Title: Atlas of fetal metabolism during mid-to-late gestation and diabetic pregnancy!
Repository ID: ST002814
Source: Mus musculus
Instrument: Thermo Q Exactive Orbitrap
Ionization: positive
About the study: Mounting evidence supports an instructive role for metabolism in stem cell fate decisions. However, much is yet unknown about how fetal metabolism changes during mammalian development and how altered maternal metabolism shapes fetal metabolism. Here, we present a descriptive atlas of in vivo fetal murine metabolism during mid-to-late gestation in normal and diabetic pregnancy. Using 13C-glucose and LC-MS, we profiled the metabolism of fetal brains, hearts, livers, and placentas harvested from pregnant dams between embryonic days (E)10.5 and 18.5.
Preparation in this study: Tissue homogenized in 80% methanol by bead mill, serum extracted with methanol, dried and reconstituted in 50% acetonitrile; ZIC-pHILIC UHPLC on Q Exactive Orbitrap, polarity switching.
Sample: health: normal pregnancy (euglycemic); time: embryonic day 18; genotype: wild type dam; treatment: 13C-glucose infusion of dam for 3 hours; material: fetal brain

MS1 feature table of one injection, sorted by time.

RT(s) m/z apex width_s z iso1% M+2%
834 325.8950 1.4e4 28 - - -
834 469.0191 1.0e4 25 - - -
834 360.9047 9.7e3 25 - - -
834 366.9093 9.6e3 25 - - -
834 344.9273 9.6e3 25 - - -
834 320.9271 7.6e3 21 - - -
834 300.8429 6.6e3 18 - - -
834 278.8609 6.6e3 14 - - -
834 325.8830 6.3e3 21 - - -
834 110.0601 5.0e3 60 - - -
838 212.1168 1.7e4 21 - - -
838 306.8509 1.5e4 28 - - -
838 473.9745 9.6e3 21 - - -
838 415.2094 6.3e3 49 - - -
838 304.9356 4.1e3 21 - - -
842 152.0701 6.3e3 123 - - -
845 128.0816 5.3e3 130 - - -
845 218.1015 4.6e3 25 - - -
849 284.2938 5.4e3 81 - - -
852 220.1768 4.8e3 46 - - -
852 156.1379 4.6e3 50 - - -
852 182.1171 4.4e3 25 - - -
856 212.1734 2.2e4 21 - - -
856 270.1800 6.8e3 247 - - -
856 183.1375 4.3e3 39 - - -
856 181.1218 4.2e3 32 - - -
859 337.8977 1.6e5 25 - - -
859 354.9242 1.1e5 25 - - -
859 359.8796 5.1e4 25 - - -
859 342.8531 4.2e4 28 - - -
859 364.8350 3.5e4 28 - - -
859 400.8938 2.1e4 25 - - -
859 386.8165 1.4e4 25 - - -
859 405.8488 1.2e4 25 - - -
859 468.8567 6.5e3 25 - - -
859 213.1227 6.2e3 88 - - -
859 416.8711 6.0e3 14 - - -
859 396.8927 5.9e3 14 - - -
859 174.1484 5.0e3 192 - - -
859 286.2002 4.9e3 28 - - -
859 548.9848 4.5e3 18 - - -
863 172.1691 6.2e3 220 - - -
863 316.1604 5.2e3 21 - - -
863 394.1875 4.1e3 43 - - -
866 212.0135 4.4e4 21 - - -
866 101.0599 5.1e3 35 - - -
866 161.0917 5.1e3 14 - - -
866 287.2205 4.9e3 99 - - -
870 193.0942 4.6e4 288 - - -
870 212.0655 7.5e3 32 - - -
870 220.1322 5.7e3 67 - - -
870 252.0479 5.7e3 136 - - -
870 232.1899 4.2e3 28 - - -
873 342.2007 7.2e3 106 - - -
873 250.1793 6.2e3 144 - - -
873 166.0494 4.6e3 46 - - -
877 127.0751 5.3e3 120 - - -
880 212.0747 1.9e4 60 - - -
880 312.9991 7.3e3 250 - - -
880 203.0521 6.7e3 210 - - -
880 205.1177 4.1e3 14 - - -
884 209.0684 2.0e4 268 - - -
884 154.9898 1.1e4 153 - - -
884 143.0481 8.1e3 305 - - -
887 212.1367 2.2e4 25 - - -
887 212.0497 1.3e4 14 - - -
887 228.9500 5.1e3 53 - - -
887 253.1465 4.5e3 21 - - -
887 170.1284 4.4e3 39 - - -
887 104.0825 4.1e3 32 - - -
891 212.0582 4.4e4 28 - - -
891 497.8858 1.2e4 21 - - -
891 335.1564 5.1e3 88 - - -
891 244.9017 4.6e3 53 - - -
891 221.0734 4.3e3 53 - - -
895 212.1261 3.7e4 25 - - -
895 434.8902 2.5e4 21 - - -
895 212.0537 1.8e4 53 - - -
895 417.8638 1.1e4 21 - - -
895 439.8461 9.4e3 18 - - -
895 81.0174 6.5e3 272 - - -
895 277.0870 5.3e3 35 - - -
895 314.1781 5.1e3 60 - - -
895 187.1435 4.7e3 32 - - -
895 153.0502 4.7e3 99 - - -
895 78.9561 4.4e3 28 - - -
898 432.8852 6.1e3 181 - - -
898 445.1632 5.9e3 188 - - -
898 251.0536 5.8e3 113 - - -
898 118.0818 5.3e3 254 - - -
898 354.0221 5.2e3 53 - - -
898 392.2857 4.8e3 46 - - -
902 454.8679 5.1e3 42 - - -
902 323.1687 4.7e3 81 - - -
905 118.1003 5.1e3 38 - - -
915 274.0559 2.6e4 288 - - -
915 225.0195 5.8e3 210 - - -
915 198.0163 4.4e3 17 - - -
919 314.0480 6.0e3 233 - - -
919 267.9755 5.9e3 154 - - -
919 284.9869 4.2e3 73 - - -
926 88.0581 4.4e3 35 - - -
926 135.0802 4.3e3 24 - - -
929 300.1932 6.6e3 177 - - -
929 204.1591 5.7e3 272 - - -
929 284.1956 5.2e3 45 - - -
929 382.1987 4.5e3 31 - - -
929 227.1380 4.4e3 21 - - -
933 212.0609 4.6e4 73 - - -
933 212.0110 3.4e4 28 - - -
933 202.0679 1.0e4 285 - - -
933 187.1323 5.3e3 180 - - -
933 175.1072 5.1e3 53 - - -
933 156.1379 4.1e3 25 - - -
936 197.0082 1.5e4 267 - - -
936 223.9854 8.5e3 284 - - -
936 156.9901 7.9e3 285 - - -
936 220.1768 4.4e3 46 - - -
936 394.1877 4.2e3 31 - - -
940 137.9835 3.8e4 308 - - -
940 437.9234 6.0e3 115 - - -
940 244.0325 4.9e3 42 - - -
940 276.0533 4.7e3 28 - - -
943 292.9069 4.8e3 67 - - -
943 331.0009 4.8e3 84 - - -
943 226.1071 4.8e3 45 - - -
943 314.1780 4.7e3 21 - - -
943 226.1792 4.6e3 49 - - -
947 212.0536 2.0e4 21 - - -
947 299.3042 5.0e3 25 - - -
951 141.0505 4.9e4 335 1 13 -
951 212.0147 2.5e4 21 - - -
951 166.0492 5.7e3 28 - - -
951 288.2520 5.4e3 102 - - -
951 101.0598 4.3e3 28 - - -
954 157.0281 1.1e4 352 - - -
954 304.9356 5.7e3 184 - - -
954 197.1529 5.0e3 100 - - -
954 377.9246 4.5e3 69 - - -
954 183.1375 4.4e3 38 - - -
958 212.1177 1.8e4 38 - - -
958 291.0675 1.7e4 278 - - -
958 247.9819 1.3e4 212 - - -
958 144.0426 6.7e3 205 - - -
958 199.0140 5.1e3 66 - - -
961 112.0757 5.0e3 80 - - -
961 135.0801 4.8e3 55 - - -
965 290.0335 1.6e4 288 - - -
965 280.9828 7.8e3 234 - - -
965 223.9792 5.6e3 100 - - -
965 124.0435 4.7e3 28 - - -
965 153.0503 4.6e3 20 - - -
968 212.1037 4.9e4 107 - - -
968 122.0061 4.7e4 308 1 14 -
968 250.9932 2.2e4 191 - - -
968 96.9575 1.1e4 302 - - -
968 214.1793 5.3e3 124 - - -
968 100.0244 5.2e3 170 - - -
968 199.9895 4.8e3 125 - - -
968 277.0874 4.7e3 17 - - -
968 255.2309 4.7e3 41 - - -
971 212.0511 1.9e4 73 - - -
971 221.0164 1.3e4 274 - - -
971 239.9633 1.1e4 281 - - -
971 370.9806 9.9e3 146 - - -
971 621.4420 7.6e3 41 - - -
971 256.9823 7.1e3 153 - - -
971 136.9458 6.6e3 271 - - -
971 545.9966 6.1e3 150 - - -
971 250.1792 5.7e3 52 - - -
971 281.9694 5.5e3 111 - - -
971 447.3449 5.4e3 35 - - -
971 286.2001 5.1e3 24 - - -
971 208.1540 4.2e3 41 - - -
971 219.0464 4.1e3 31 - - -
975 403.9361 7.6e3 174 - - -
975 453.9010 4.7e3 73 - - -
975 127.0751 4.6e3 42 - - -
978 212.1284 4.3e4 59 - - -
978 253.9658 5.2e3 143 - - -
978 299.3043 5.0e3 59 - - -
978 103.0867 4.6e3 17 - - -
981 212.0587 4.0e4 31 - - -
981 212.1781 3.1e4 34 - - -
981 162.1120 7.1e3 333 - - -
981 221.0226 6.2e3 125 - - -
981 216.0473 5.9e3 128 - - -
981 88.0581 4.9e3 55 - - -
981 354.2834 4.7e3 28 - - -
981 118.1002 4.5e3 79 - - -
981 311.9435 4.2e3 41 - - -
985 212.1141 1.3e4 41 - - -
985 378.8991 9.9e3 188 - - -
985 156.0022 8.5e3 156 - - -
985 100.0394 5.6e3 138 - - -
988 198.0004 3.2e4 223 - - -
988 203.9930 8.1e3 156 - - -
988 373.9435 7.8e3 160 - - -
988 139.0750 4.8e3 111 - - -
988 155.9897 4.8e3 45 - - -
988 166.0493 4.5e3 24 - - -
988 190.9568 4.0e3 31 - - -
992 297.9589 2.9e4 219 - - -
992 245.0191 8.8e3 216 - - -
992 337.9394 8.1e3 167 - - -
992 260.9967 7.9e3 181 - - -
992 275.9770 5.9e3 108 - - -
992 222.1117 5.4e3 52 - - -
992 454.8680 5.3e3 62 - - -
992 110.0601 5.1e3 135 - - -
992 271.0893 5.0e3 69 - - -
995 274.9928 2.3e4 198 - - -
995 251.9771 1.9e4 191 - - -
995 346.9804 1.6e4 167 - - -
995 375.9359 1.3e4 206 - - -
995 259.9618 7.1e3 191 - - -
995 282.9719 6.6e3 198 - - -
995 450.0083 6.6e3 163 - - -
995 161.0496 5.0e3 52 - - -
999 300.9221 9.1e3 219 - - -
999 325.9593 7.0e3 160 - - -
999 257.9664 6.2e3 178 - - -
999 284.1955 5.3e3 48 - - -
1002 351.9359 2.0e4 205 - - -
1002 230.1741 5.2e3 153 - - -
1006 274.9429 1.3e4 212 - - -
1006 212.0776 1.2e4 96 - - -
1006 120.0235 1.0e4 232 - - -
1006 269.0033 8.1e3 181 - - -
1006 175.1072 5.2e3 49 - - -
1006 200.2005 5.1e3 117 - - -
1009 273.9589 4.2e4 215 - - -
1009 174.0004 1.7e4 187 - - -
1009 233.9668 1.0e4 188 - - -
1009 219.9703 4.8e3 73 - - -
1009 272.2574 4.7e3 28 - - -
1009 193.1428 4.5e3 24 - - -
1009 155.1173 4.3e3 34 - - -
1013 173.0164 1.5e4 191 - - -
1013 277.9564 8.3e3 216 - - -
1013 180.0022 7.7e3 145 - - -
1013 226.1792 5.4e3 100 - - -
1013 254.0626 5.2e3 72 - - -
1013 253.1465 5.1e3 31 - - -
1013 183.1374 5.0e3 97 - - -
1013 423.1812 4.7e3 62 - - -
1016 197.0163 6.7e4 222 - - -
1016 212.1049 5.1e4 110 - - -
1016 226.1069 4.8e3 59 - - -
1020 212.0545 1.7e4 58 - - -
1020 212.1172 1.7e4 32 - - -
1020 212.1109 1.6e4 76 - - -
1020 374.9019 1.5e4 209 - - -
1020 138.0658 4.8e3 55 - - -
1020 137.0245 4.4e3 31 - - -
1023 199.9793 6.5e3 118 - - -
1023 437.8969 6.5e3 128 - - -
1023 321.9113 5.7e3 65 - - -
1023 92.0708 4.9e3 38 - - -
1023 133.0856 4.3e3 42 - - -
1023 445.0532 4.3e3 42 - - -
1027 212.1783 3.1e4 28 - - -
1027 103.0867 5.0e3 51 - - -
1027 206.1384 4.8e3 93 - - -
1030 212.0612 4.0e4 31 - - -
1030 359.9207 9.6e3 232 - - -
1030 102.0130 6.4e3 177 - - -
1030 536.1630 5.0e3 118 - - -
1030 150.0262 4.8e3 41 - - -
1033 418.8914 1.3e4 202 - - -
1033 174.0129 5.3e3 59 - - -
1033 250.1789 4.7e3 20 - - -
1033 160.1075 4.5e3 58 - - -
1037 212.0111 3.6e4 34 - - -
1037 143.0698 5.8e3 258 - - -
1037 710.0749 5.5e3 24 - - -
1037 128.0816 5.1e3 124 - - -
1037 342.1686 4.7e3 42 - - -
1037 252.0476 4.3e3 27 - - -
1040 143.0392 1.3e5 271 - - -
1040 212.0707 1.1e4 34 - - -
1040 212.1146 1.0e4 96 - - -
1040 288.2519 4.9e3 100 - - -
1040 299.9550 4.7e3 93 - - -
1040 222.1116 4.4e3 21 - - -
1044 212.1270 3.7e4 24 - - -
1044 199.9954 2.0e4 201 - - -
1044 178.9681 1.3e4 127 - - -
1044 378.8725 6.3e3 90 - - -
1044 267.9755 5.0e3 35 - - -
1044 174.0756 4.3e3 27 - - -
1047 215.9728 1.2e4 194 - - -
1047 196.9663 9.6e3 177 - - -
1047 220.9186 6.0e3 110 - - -
1047 230.1740 4.6e3 51 - - -
1047 232.1898 4.5e3 55 - - -
1047 284.2935 4.3e3 34 - - -
1047 281.9441 4.1e3 38 - - -
1051 219.9821 3.6e4 212 - - -
1051 296.9249 2.4e4 152 - - -
1051 356.0044 8.6e3 282 - - -
1051 261.9448 7.3e3 272 - - -
1051 238.8976 5.1e3 34 - - -
1051 135.0801 5.1e3 31 - - -
1051 161.0916 4.9e3 180 - - -
1054 161.9983 7.8e3 278 - - -
1054 219.9884 6.7e3 265 - - -
1054 139.0749 5.1e3 65 - - -
1054 118.0724 4.6e3 62 - - -
1057 120.9721 5.9e4 289 - - -
1057 195.9822 2.8e4 169 - - -
1057 136.9494 2.0e4 180 - - -
1057 166.9744 1.5e4 114 - - -
1057 198.9612 1.3e4 76 - - -
1057 126.0523 9.6e3 82 - - -
1057 422.8632 9.0e3 114 - - -
1057 200.9501 7.6e3 65 - - -
1057 384.9038 6.7e3 135 - - -
1057 258.9276 6.2e3 103 - - -
1057 78.9561 5.6e3 55 - - -
1057 224.9404 5.6e3 41 - - -
1057 180.9035 4.7e3 31 - - -
1057 127.0751 4.7e3 62 - - -
1061 162.9285 3.6e4 302 - - -
1061 203.9551 3.5e4 244 - - -
1061 212.0108 3.2e4 14 - - -
1061 362.8962 1.7e4 55 - - -
1061 406.8859 1.4e4 65 - - -
1061 306.9273 1.0e4 62 - - -
1061 298.9207 9.7e3 89 - - -
1061 218.8947 8.2e3 169 - - -
1061 380.0197 7.4e3 48 - - -
1061 222.9456 7.2e3 166 - - -
1061 202.9174 6.9e3 265 - - -
1061 524.8550 6.0e3 31 - - -
1061 242.9092 5.3e3 24 - - -
1061 395.9968 5.0e3 27 - - -
1064 340.9143 1.9e4 166 - - -
1064 212.1355 1.4e4 65 - - -
1064 212.0716 5.8e3 21 - - -
1064 137.1321 5.8e3 309 - - -
1064 174.1484 5.1e3 99 - - -
1068 260.9110 9.5e3 51 - - -
1068 280.9103 8.7e3 41 - - -
1068 122.9696 7.8e3 258 - - -
1068 121.9729 6.8e3 215 - - -
1068 278.9269 6.7e3 69 - - -
1068 175.1072 4.8e3 35 - - -
1068 101.0598 4.2e3 62 - - -
1071 186.9435 1.1e5 52 1 13 14
1071 202.9210 8.3e4 55 - - -
1071 256.0580 4.9e4 332 - - -
1071 164.9295 4.9e4 58 - - -
1071 212.0134 3.9e4 28 - - -
1071 218.9479 3.6e4 76 - - -
1071 264.9326 1.3e4 42 - - -
1071 262.9374 1.1e4 62 - - -
1071 284.9260 8.0e3 45 - - -
1071 244.9015 7.7e3 55 - - -
1071 124.0414 7.7e3 27 - - -
1071 162.0701 7.6e3 194 - - -
1071 162.0448 6.8e3 127 - - -
1071 214.9385 6.0e3 41 - - -
1071 188.0266 5.6e3 27 - - -
1071 172.1690 5.3e3 38 - - -
1071 284.8660 4.7e3 21 - - -
1075 228.9501 2.3e4 82 - - -
1075 296.0502 2.2e4 48 - - -
1075 184.9607 1.8e4 79 - - -
1075 340.0397 1.5e4 48 - - -
1075 328.9089 1.2e4 41 - - -
1075 284.9192 1.1e4 38 - - -
1075 424.0218 9.0e3 41 - - -
1075 384.8782 5.6e3 31 - - -
1075 146.9251 5.4e3 28 - - -
1075 490.8682 5.3e3 24 - - -
1075 205.1177 4.6e3 48 - - -
1075 95.0398 4.5e3 83 - - -
1078 226.9356 8.8e4 41 1 13 13
1078 140.9710 6.4e4 82 - - -
1078 268.8922 5.1e4 41 - - -
1078 206.9427 4.8e4 34 - - -
1078 250.9321 2.7e4 38 - - -
1078 226.9035 2.3e4 31 - - -
1078 212.1787 2.1e4 34 - - -
1078 186.9113 1.9e4 41 - - -
1078 362.0216 1.8e4 38 - - -
1078 306.9011 1.1e4 21 - - -
1078 334.8724 9.2e3 31 - - -
1078 204.9220 8.9e3 41 - - -
1078 352.8743 6.6e3 14 - - -
1078 310.9112 5.7e3 14 - - -
1078 252.0242 5.7e3 35 - - -
1078 396.8735 5.3e3 17 - - -
1078 450.8488 5.2e3 17 - - -
1078 240.9423 4.7e3 35 - - -
1082 292.9070 6.7e4 31 1 13 14
1082 484.8935 5.5e4 27 - - -
1082 358.8785 4.4e4 24 1 14 -
1082 398.8711 3.4e4 24 - - -
